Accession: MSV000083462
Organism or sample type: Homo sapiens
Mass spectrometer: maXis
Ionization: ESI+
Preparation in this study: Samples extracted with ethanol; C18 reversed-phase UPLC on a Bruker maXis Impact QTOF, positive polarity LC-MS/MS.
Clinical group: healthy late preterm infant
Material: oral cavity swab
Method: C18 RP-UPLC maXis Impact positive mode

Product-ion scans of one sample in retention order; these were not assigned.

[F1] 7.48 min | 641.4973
STRONG (> 10 %):
133.088,89.062,177.115,325.204,428.279,428.782,337.110,183.214,85.103
WEAK (≤ 10 %):
221.143

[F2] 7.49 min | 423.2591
STRONG (> 10 %):
180.993,152.997,162.982,199.004,134.987
WEAK (≤ 10 %):
237.056,181.996

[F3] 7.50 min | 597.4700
STRONG (> 10 %):
133.088,89.062,177.115,384.253,183.213,384.755,85.103
WEAK (≤ 10 %):
71.088,134.091,117.094

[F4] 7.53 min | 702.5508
STRONG (> 10 %):
133.088,177.115,89.062,702.549,685.524,183.213,221.143,271.267
WEAK (≤ 10 %):
85.104,503.314

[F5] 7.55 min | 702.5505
STRONG (> 10 %):
133.088,89.062,177.115,702.552,183.213,685.524,221.142,503.314
WEAK (≤ 10 %):
686.524,315.295

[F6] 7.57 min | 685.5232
STRONG (> 10 %):
133.088,89.062,177.115,355.291,183.213,85.104
WEAK (≤ 10 %):
221.143,651.394,71.088,619.445

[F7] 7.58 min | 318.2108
STRONG (> 10 %):
318.212,251.084,149.063,150.065,277.101,207.058,161.067,233.073,227.107,163.031

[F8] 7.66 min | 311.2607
STRONG (> 10 %):
149.062,105.035,311.261
WEAK (≤ 10 %):
95.087,293.247

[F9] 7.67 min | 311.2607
STRONG (> 10 %):
149.062,311.260,105.035
WEAK (≤ 10 %):
293.254,124.041

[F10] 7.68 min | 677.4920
STRONG (> 10 %):
677.492,365.142,337.109
WEAK (≤ 10 %):
366.144,338.113,675.465,355.289

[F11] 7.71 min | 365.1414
STRONG (> 10 %):
365.142
WEAK (≤ 10 %):
243.105,105.036,107.086

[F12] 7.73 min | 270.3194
STRONG (> 10 %):
270.320,85.103,71.088
WEAK (≤ 10 %):
207.053
